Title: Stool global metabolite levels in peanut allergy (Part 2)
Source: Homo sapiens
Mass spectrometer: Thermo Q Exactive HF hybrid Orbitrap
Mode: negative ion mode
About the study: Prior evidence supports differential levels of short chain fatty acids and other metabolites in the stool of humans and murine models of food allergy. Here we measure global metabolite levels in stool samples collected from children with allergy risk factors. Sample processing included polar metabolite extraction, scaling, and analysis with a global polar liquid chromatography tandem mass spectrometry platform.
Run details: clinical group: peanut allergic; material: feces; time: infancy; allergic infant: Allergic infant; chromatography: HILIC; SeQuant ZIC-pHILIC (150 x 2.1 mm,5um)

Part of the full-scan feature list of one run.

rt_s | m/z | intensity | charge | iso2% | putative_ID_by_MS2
357 | 87.0077 | 1.1e7 | 1 | - |
357 | 103.0390 | 5.4e6 | 1 | - |
357 | 156.0660 | 2.4e6 | 1 | - |
357 | 327.0944 | 9.8e5 | 1 | - |
359 | 187.1083 | 1.5e6 | - | - |
363 | 190.0538 | 4.1e5 | - | - |
364 | 161.0819 | 1.4e6 | - | - |
367 | 161.0823 | 9.6e5 | - | - |
367 | 112.9847 | 4.3e5 | - | - |
369 | 176.0381 | 2.5e6 | - | - |
369 | 84.0080 | 4.1e5 | - | - |
370 | 158.0818 | 5.5e5 | - | - |
375 | 217.1191 | 7.7e6 | 1 | - |
375 | 218.1031 | 2.2e6 | - | - |
379 | 161.0820 | 1.0e6 | - | - |
379 | 177.0398 | 4.4e5 | 1 | - |
382 | 160.0974 | 4.6e6 | - | - |
382 | 167.0012 | 4.1e5 | - | - |
382 | 166.0535 | 3.9e5 | - | - |
383 | 73.0284 | 2.9e6 | 1 | - |
383 | 130.0219 | 6.8e5 | - | - |
386 | 161.0826 | 1.9e6 | 1 | - |
387 | 129.0184 | 2.2e7 | - | - |
387 | 134.0463 | 2.1e7 | 1 | - |
387 | 296.1000 | 7.3e5 | 1 | - |
387 | 283.1186 | 4.5e5 | 1 | - |
389 | 161.0815 | 2.7e6 | 1 | - |
389 | 206.0454 | 4.7e5 | 1 | - |
389 | 223.0457 | 4.7e5 | - | - |
390 | 147.0654 | 9.3e6 | 1 | - |
390 | 161.0806 | 1.4e6 | 1 | - |
390 | 84.0080 | 4.1e5 | - | - |
392 | 82.9531 | 5.0e5 | - | - |
393 | 87.0077 | 1.5e7 | 1 | - |
393 | 161.0087 | 2.5e6 | - | - |
395 | 161.0448 | 2.7e8 | 1 | 1 |
395 | 323.0983 | 4.6e6 | 1 | 1 |
395 | 333.0998 | 6.7e5 | 1 | - |
395 | 166.0173 | 5.2e5 | - | - |
395 | 176.0640 | 3.9e5 | - | - |
397 | 145.0500 | 1.3e6 | - | - |
397 | 181.0950 | 6.3e5 | - | - |
398 | 164.0569 | 2.2e6 | 1 | - |
398 | 82.9531 | 8.1e5 | - | - |
398 | 233.0664 | 6.4e5 | - | - |
398 | 163.0604 | 5.6e5 | - | - |
400 | 181.0501 | 7.2e7 | - | - |
400 | 161.0075 | 2.9e6 | 1 | - |
400 | 300.3528 | 4.2e5 | - | - |
403 | 161.0085 | 2.0e6 | - | - |
403 | 112.9847 | 3.9e5 | - | - |
405 | 112.0506 | 1.6e7 | 1 | - |
406 | 181.0933 | 6.9e5 | 1 | - |
407 | 175.0606 | 8.1e6 | - | - |
407 | 182.0534 | 6.6e6 | 1 | - |
407 | 405.1153 | 5.1e6 | 1 | 2 |
407 | 180.0332 | 5.7e5 | - | - |
409 | 244.0653 | 4.7e5 | - | - |
412 | 111.0190 | 1.0e7 | 1 | - |
414 | 103.0390 | 6.4e6 | - | - |
414 | 243.0622 | 6.3e6 | - | - |
414 | 94.9795 | 2.6e6 | - | - |
414 | 425.1203 | 1.3e6 | 1 | 4 |
414 | 174.0766 | 8.1e5 | 1 | - |
414 | 144.0660 | 6.4e5 | - | - |
414 | 173.0925 | 4.3e5 | - | - |
415 | 133.0497 | 8.0e6 | 1 | - |
415 | 144.0658 | 5.7e5 | - | - |
415 | 89.0381 | 4.5e5 | - | - |
417 | 89.0080 | 8.9e5 | - | - |
417 | 306.0577 | 8.4e5 | - | - |
417 | 89.0382 | 4.9e5 | - | - |
423 | 89.0078 | 3.7e6 | - | - |
425 | 164.0709 | 1.1e7 | 1 | - |
425 | 89.0387 | 3.9e6 | - | - |
426 | 332.0985 | 7.3e5 | 1 | - |
428 | 292.1400 | 1.1e6 | 1 | - |
428 | 174.0982 | 4.3e5 | - | - |
430 | 89.0081 | 9.7e6 | - | - |
432 | 89.0396 | 1.9e6 | - | - |
432 | 233.0834 | 9.0e5 | - | - |
432 | 278.1242 | 6.2e5 | - | - |
432 | 189.0567 | 5.4e5 | 1 | - |
432 | 125.0459 | 5.1e5 | - | - |
434 | 91.0388 | 5.8e6 | - | - |
434 | 89.0531 | 7.1e5 | - | - |
435 | 89.0385 | 1.1e7 | - | - |
437 | 89.0080 | 1.4e7 | - | - |
437 | 135.0654 | 1.5e6 | - | - |
437 | 91.0210 | 5.4e5 | - | - |
438 | 89.0084 | 1.2e7 | - | - |
438 | 125.0460 | 9.4e5 | - | - |
440 | 160.0609 | 1.4e6 | - | - |
440 | 89.0142 | 1.4e6 | - | - |
442 | 89.0313 | 1.3e6 | - | - |
442 | 88.9928 | 1.1e6 | - | - |
442 | 350.1088 | 9.6e5 | - | - |
442 | 191.0553 | 8.5e5 | - | - |
443 | 88.8242 | 1.5e6 | - | - |
443 | 231.0677 | 6.9e5 | - | - |
444 | 89.0388 | 1.6e7 | - | - |
444 | 164.0710 | 4.0e5 | - | - |
445 | 146.0813 | 8.4e5 | - | - |
447 | 89.0081 | 2.1e7 | - | - |
448 | 94.9794 | 7.6e5 | - | - |
448 | 180.0522 | 5.8e5 | - | - |
448 | 91.0299 | 5.3e5 | - | - |
450 | 300.3504 | 1.2e6 | - | - |
450 | 89.0146 | 1.2e6 | - | - |
450 | 203.1030 | 8.4e5 | - | - |
450 | 180.0517 | 7.8e5 | - | - |
450 | 219.1754 | 4.6e5 | - | - |
450 | 215.1033 | 3.9e5 | - | - |
451 | 89.0383 | 2.1e7 | 1 | 2 |
453 | 88.9925 | 1.3e6 | - | - |
453 | 146.0816 | 5.0e5 | - | - |
454 | 90.0110 | 9.0e5 | - | - |
456 | 89.0081 | 2.4e7 | 1 | - |
456 | 89.2230 | 1.8e6 | - | - |
456 | 353.1829 | 5.0e5 | - | - |
456 | 185.0924 | 4.0e5 | - | - |
457 | 89.0233 | 1.6e9 | 1 | 1 |
457 | 187.0413 | 2.7e7 | 1 | 1 |
457 | 179.0555 | 1.2e7 | 1 | - |
457 | 186.0448 | 4.1e6 | - | - |
457 | 221.0116 | 2.1e6 | 1 | 7 |
457 | 112.9846 | 4.7e5 | - | - |
457 | 131.0704 | 4.2e5 | - | - |
459 | 165.0220 | 6.2e5 | - | - |
460 | 89.0080 | 2.3e7 | 1 | - |
460 | 157.0500 | 1.1e6 | - | - |
460 | 71.0127 | 6.4e5 | - | - |
460 | 244.0934 | 5.3e5 | - | - |
462 | 89.0541 | 1.2e6 | - | - |
462 | 353.0878 | 1.1e6 | - | - |
462 | 143.0706 | 1.0e6 | - | - |
462 | 335.1093 | 7.0e5 | - | - |
464 | 363.0808 | 8.3e6 | 1 | - | C12H11N8O6-
464 | 150.0414 | 6.1e5 | - | - |
464 | 204.0870 | 3.9e5 | - | - |
466 | 181.0361 | 6.1e7 | 1 | - |
466 | 237.0976 | 6.6e5 | - | - |
467 | 161.0450 | 4.0e6 | 1 | - |
467 | 244.0321 | 2.4e6 | 1 | - |
467 | 217.0824 | 1.1e6 | 1 | - |
467 | 182.0330 | 4.0e5 | - | - |
469 | 89.0387 | 5.5e6 | - | - |
469 | 89.0086 | 4.7e6 | - | - |
469 | 160.0610 | 1.4e6 | - | - |
469 | 158.0816 | 7.0e5 | - | - |
470 | 128.0343 | 3.1e7 | 1 | - |
470 | 206.0452 | 9.9e5 | - | - |
470 | 163.0214 | 6.4e5 | - | - |
472 | 261.0785 | 2.2e6 | 1 | - |
472 | 139.0505 | 1.4e6 | - | - |
472 | 119.0341 | 1.1e6 | - | - |
472 | 337.0536 | 6.0e5 | - | - |
472 | 112.9847 | 5.3e5 | - | - |
472 | 111.0191 | 4.0e5 | - | - |
474 | 89.0082 | 3.5e6 | - | - |
474 | 155.0092 | 1.6e6 | - | - |
474 | 345.1049 | 1.5e6 | 1 | - |
474 | 260.0823 | 4.6e5 | - | - |
475 | 300.3522 | 8.9e5 | - | - |
475 | 245.0778 | 4.1e5 | - | - |
477 | 177.0397 | 1.6e6 | - | - |
477 | 162.5673 | 7.7e5 | - | - |
477 | 163.1351 | 5.0e5 | - | - |
479 | 226.0566 | 1.8e7 | 1 | 1 |
479 | 335.1156 | 1.1e7 | 1 | 2 |
479 | 163.0232 | 6.7e6 | 1 | - |
479 | 334.1190 | 2.3e6 | - | - |
479 | 369.0857 | 1.5e6 | 1 | 3 |
479 | 163.5557 | 7.5e5 | - | - |
479 | 207.0505 | 5.4e5 | - | - |
479 | 247.0431 | 5.2e5 | - | - |
480 | 163.0605 | 6.5e8 | 1 | 1 |
480 | 349.1112 | 8.3e5 | 1 | - |
480 | 133.0498 | 4.9e5 | - | - |
482 | 163.0229 | 7.0e6 | 1 | - |
482 | 137.1038 | 7.9e5 | - | - |
484 | 327.1299 | 3.8e7 | 1 | 1 | C12H23O10-
484 | 130.0864 | 1.6e7 | 1 | - |
484 | 163.0989 | 5.2e6 | 1 | - |
484 | 145.0500 | 2.3e6 | - | - |
484 | 187.0719 | 8.7e5 | - | - |
484 | 278.1244 | 4.7e5 | 1 | - |
485 | 91.0209 | 1.0e6 | - | - |
485 | 147.0293 | 8.6e5 | - | - |
485 | 185.0425 | 5.7e5 | - | - |
487 | 165.0759 | 2.6e6 | 1 | - |
487 | 178.0713 | 6.9e5 | - | - |
487 | 162.5671 | 6.3e5 | - | - |
489 | 163.0976 | 5.6e6 | - | - |
489 | 89.0384 | 1.7e6 | - | - |
489 | 308.0986 | 1.5e6 | 1 | - |
489 | 126.0189 | 7.4e5 | - | - |
489 | 152.0346 | 5.5e5 | - | - |
490 | 144.0294 | 6.0e6 | 1 | - |
495 | 181.0500 | 7.9e6 | 1 | - |
497 | 119.0340 | 1.0e7 | 1 | 2 |
497 | 148.0430 | 4.6e6 | 1 | 2 |
497 | 154.0570 | 5.1e5 | - | - |
497 | 291.0893 | 4.0e5 | - | - |
497 | 135.0444 | 4.0e5 | - | - |
498 | 189.0400 | 2.2e7 | 1 | - |
498 | 159.0769 | 1.0e7 | 1 | 1 |
498 | 203.0822 | 6.7e6 | 1 | - | Tryptophan, C11H12N2O2 [M-H]-
498 | 137.0349 | 9.1e5 | 1 | - |
498 | 203.0670 | 8.9e5 | - | - |
500 | 124.9905 | 5.2e6 | 1 | 2 |
501 | 161.0449 | 6.0e6 | - | - |
501 | 261.0787 | 3.1e6 | - | - |
501 | 89.0081 | 1.8e6 | 1 | - |
501 | 87.0078 | 7.9e5 | - | - |
501 | 91.0275 | 6.3e5 | - | - |
501 | 128.0344 | 5.6e5 | - | - |
503 | 89.0389 | 9.2e5 | 1 | - |
504 | 89.0084 | 6.8e5 | 1 | - |
507 | 155.0456 | 6.8e5 | 1 | - |
509 | 89.0385 | 1.2e6 | - | - |
512 | 260.0774 | 6.0e5 | - | - |
513 | 242.0780 | 8.8e5 | 1 | 4 |
513 | 171.0658 | 7.2e5 | 1 | - |
513 | 189.0874 | 4.8e5 | 1 | - |
515 | 146.0451 | 5.8e6 | 1 | - |
515 | 121.0498 | 1.7e6 | 1 | - |
515 | 157.0249 | 1.0e6 | 1 | - |
515 | 89.0390 | 7.1e5 | - | - |
515 | 161.0087 | 5.8e5 | - | - |
515 | 75.0077 | 5.3e5 | - | - |
515 | 100.9847 | 4.0e5 | - | - |
518 | 179.0555 | 3.2e7 | 1 | 1 |
518 | 151.0254 | 2.6e7 | 1 | - |
518 | 189.0764 | 5.2e6 | 1 | 1 |
518 | 222.0981 | 2.3e6 | 1 | - |
518 | 402.1616 | 4.6e5 | 1 | - |
519 | 89.0384 | 9.0e5 | - | - |
519 | 331.0894 | 4.6e5 | 1 | 12 |
521 | 188.0671 | 5.3e5 | - | - |
521 | 112.9847 | 4.9e5 | - | - |
521 | 176.0924 | 4.7e5 | 1 | - |
522 | 149.0449 | 1.4e6 | - | - |
522 | 243.0621 | 1.1e6 | 1 | - | Pseudouridine, C9H12N2O6 [M-H]-
524 | 89.0388 | 8.0e5 | 1 | 27 |
524 | 89.0085 | 6.5e5 | - | - |
525 | 181.0362 | 8.4e5 | 1 | - |
527 | 89.0385 | 8.3e5 | 1 | - |
530 | 173.0563 | 1.1e6 | - | - |
530 | 193.0713 | 4.9e5 | 1 | - |
531 | 179.0346 | 6.1e6 | 1 | - |
531 | 191.0193 | 4.2e6 | 1 | 1 |
531 | 150.0415 | 1.4e6 | - | - |
531 | 129.0185 | 8.0e5 | 1 | - |
531 | 165.0763 | 8.0e5 | 1 | - |
531 | 276.0547 | 4.5e5 | 1 | - |
531 | 87.0078 | 3.9e5 | - | - |
533 | 146.0815 | 6.0e6 | - | - |
533 | 175.0720 | 7.7e5 | 1 | - |
533 | 237.0613 | 4.5e5 | 1 | - |
536 | 197.0121 | 3.1e6 | 1 | 1 |
536 | 101.0234 | 9.2e5 | - | - |
536 | 71.0128 | 7.8e5 | - | - |
537 | 219.0984 | 2.2e6 | 1 | - |
537 | 127.0393 | 4.0e5 | - | - |
539 | 290.0883 | 3.2e6 | 1 | 2 |
539 | 209.0664 | 2.7e6 | 1 | - |
539 | 283.0783 | 1.3e6 | - | - |
540 | 233.0776 | 9.3e5 | 1 | 3 |
541 | 89.0080 | 8.0e5 | - | - |
542 | 279.0720 | 6.6e5 | - | - |
542 | 217.1077 | 6.0e5 | 1 | - |
542 | 101.0234 | 4.6e5 | - | - |
544 | 159.1017 | 1.0e6 | 1 | - |
544 | 227.0228 | 9.3e5 | - | - |
544 | 89.0385 | 8.5e5 | - | - |
544 | 128.0709 | 5.8e5 | - | - |
545 | 213.0071 | 1.6e6 | 1 | 3 |
545 | 222.0405 | 1.1e6 | - | - |
545 | 276.1087 | 7.5e5 | 1 | - |
545 | 159.0286 | 7.1e5 | 1 | - |
545 | 121.0286 | 4.1e5 | - | - |
547 | 159.0656 | 9.5e7 | 1 | - |
547 | 400.1457 | 6.5e5 | 1 | 3 |
550 | 179.0555 | 3.1e7 | 1 | 1 |
550 | 116.0707 | 1.8e7 | 1 | - |
550 | 159.1021 | 9.3e5 | 1 | - |
550 | 89.0387 | 7.2e5 | - | - |
550 | 159.0303 | 6.7e5 | 1 | - |
551 | 244.0937 | 1.5e6 | 1 | - |
551 | 253.0928 | 1.0e6 | 1 | - |
551 | 122.0848 | 4.0e5 | - | - |
554 | 149.0447 | 1.5e7 | 1 | - |
554 | 105.0183 | 8.3e6 | 1 | - |
557 | 171.0293 | 2.3e6 | 1 | - |
557 | 89.0084 | 4.7e5 | - | - |
559 | 219.0506 | 3.9e5 | - | - |
562 | 177.0399 | 5.5e6 | 1 | - |
562 | 165.0398 | 3.7e6 | 1 | - |
562 | 143.0342 | 2.6e6 | - | - |
563 | 100.9847 | 5.4e5 | - | - |
565 | 89.0082 | 7.3e5 | 1 | - |
565 | 243.0178 | 3.9e5 | - | - |
567 | 114.0550 | 1.1e7 | 1 | - |
568 | 209.0663 | 4.6e5 | 1 | - |
569 | 84.0080 | 6.1e5 | - | - |
571 | 132.0294 | 1.7e6 | 1 | - |
572 | 251.0773 | 1.7e7 | 1 | 1 |
572 | 151.0604 | 3.0e6 | 1 | - |
572 | 89.0385 | 6.2e5 | - | - |
572 | 205.0826 | 5.5e5 | - | - |
572 | 503.1621 | 4.3e5 | 1 | - |
572 | 89.0086 | 4.3e5 | - | - |
574 | 205.0350 | 1.3e6 | 1 | - |
574 | 387.1146 | 4.2e5 | 1 | - |
576 | 200.0672 | 3.9e5 | 1 | - |
577 | 180.0660 | 1.3e7 | 1 | - | Tyrosine, C9H11NO3 [M-H]-
577 | 190.0934 | 6.5e5 | - | - |
577 | 89.0080 | 6.0e5 | - | - |
577 | 295.0841 | 4.5e5 | 1 | - |
579 | 135.0290 | 3.0e7 | 1 | 1 |
579 | 175.0606 | 7.0e6 | 1 | 1 |
579 | 303.0581 | 9.0e5 | 1 | - |
580 | 89.0083 | 6.1e5 | - | - |
580 | 89.0381 | 4.8e5 | - | - |
582 | 290.0884 | 5.4e6 | 1 | 1 |
582 | 167.0584 | 5.4e5 | 1 | - |
584 | 458.1167 | 5.3e5 | 1 | - |
585 | 167.0592 | 1.0e6 | 1 | - |
585 | 168.0177 | 9.3e5 | 1 | - |
585 | 463.0956 | 6.3e5 | 1 | - |
587 | 167.0204 | 1.0e8 | 1 | - |
587 | 335.0497 | 1.5e7 | 1 | 1 | C10H7N8O6-
587 | 189.0027 | 6.8e5 | - | - |
587 | 202.0717 | 6.4e5 | 1 | - |
588 | 166.0366 | 2.6e6 | - | - |
588 | 116.0708 | 5.9e5 | - | - |
588 | 357.0311 | 3.9e5 | 1 | - |
590 | 191.1021 | 1.2e6 | - | - |
590 | 231.0507 | 4.8e5 | - | - |
591 | 207.0506 | 1.1e6 | - | - |
591 | 166.9822 | 8.3e5 | - | - |
591 | 327.0933 | 5.4e5 | 1 | - |
593 | 359.0846 | 5.7e6 | 1 | - |
593 | 295.0671 | 5.2e6 | 1 | 2 |
593 | 254.0517 | 4.1e5 | - | - |
594 | 191.1038 | 3.6e6 | 1 | - |
594 | 390.1092 | 7.1e5 | - | - |
596 | 391.1053 | 3.0e6 | 1 | 2 |
596 | 245.0430 | 9.5e5 | - | - |
596 | 222.0979 | 8.7e5 | 1 | - |
596 | 357.1039 | 4.9e5 | 1 | - |
597 | 191.0557 | 3.8e8 | 1 | 1 |
597 | 383.1198 | 4.7e7 | 1 | 2 | C14H23O12-
597 | 253.0564 | 8.7e5 | 1 | - |
597 | 275.0384 | 4.8e5 | - | - |
599 | 206.1027 | 4.3e5 | - | - |
600 | 191.0088 | 2.8e6 | 1 | - |
600 | 89.0386 | 6.1e5 | - | - |
600 | 190.4304 | 3.9e5 | - | - |
603 | 149.0449 | 1.1e6 | - | - |
606 | 84.0080 | 6.6e5 | - | - |
606 | 191.1049 | 5.8e5 | - | - |
608 | 132.0659 | 6.0e5 | - | - |
610 | 165.0399 | 3.3e6 | 1 | - |
610 | 280.1039 | 6.7e5 | 1 | - |
610 | 462.0926 | 5.1e5 | - | - |
611 | 179.0557 | 2.4e6 | 1 | 1 |
613 | 482.1517 | 9.7e5 | 1 | 4 |
613 | 102.0552 | 4.5e5 | - | - |
614 | 96.9687 | 7.6e6 | - | - |
614 | 98.9658 | 2.7e6 | - | - |
614 | 85.0284 | 4.6e5 | - | - |
614 | 102.0550 | 4.1e5 | - | - |
616 | 129.0184 | 1.0e7 | 1 | - |
616 | 138.0190 | 1.1e6 | 1 | - |
618 | 326.0651 | 8.0e6 | 1 | 26 | C11H17ClNO8-
618 | 297.0829 | 4.7e6 | 1 | 1 |
618 | 482.1155 | 3.2e6 | 1 | 4 |
618 | 581.1840 | 2.0e6 | 1 | 5 | C22H33N2O16-
618 | 312.0702 | 8.1e5 | 1 | - |
619 | 290.0885 | 8.8e7 | 1 | 1 |
619 | 191.0194 | 4.7e6 | 1 | 1 |
619 | 253.0930 | 1.2e6 | 1 | - |
619 | 534.1138 | 9.8e5 | 1 | 4 |
621 | 89.0079 | 5.8e5 | - | - |
623 | 599.1949 | 4.3e6 | 1 | 4 |
624 | 500.1259 | 1.1e6 | 1 | 3 |
624 | 344.0752 | 7.4e5 | - | - |
624 | 89.0385 | 5.4e5 | - | - |
624 | 87.0076 | 4.1e5 | - | - |
628 | 243.0180 | 1.5e7 | 1 | 3 |
628 | 308.1990 | 1.2e6 | 1 | - |
629 | 308.0990 | 1.8e8 | 1 | 2 |
629 | 617.2055 | 2.2e7 | 1 | 4 | C22H37N2O18-
629 | 552.1246 | 1.3e6 | 1 | - |
629 | 330.0807 | 1.3e6 | 1 | - |
629 | 926.3098 | 5.0e5 | 1 | - |
631 | 308.1958 | 1.3e6 | 1 | - |
631 | 308.0035 | 1.1e6 | 1 | - |
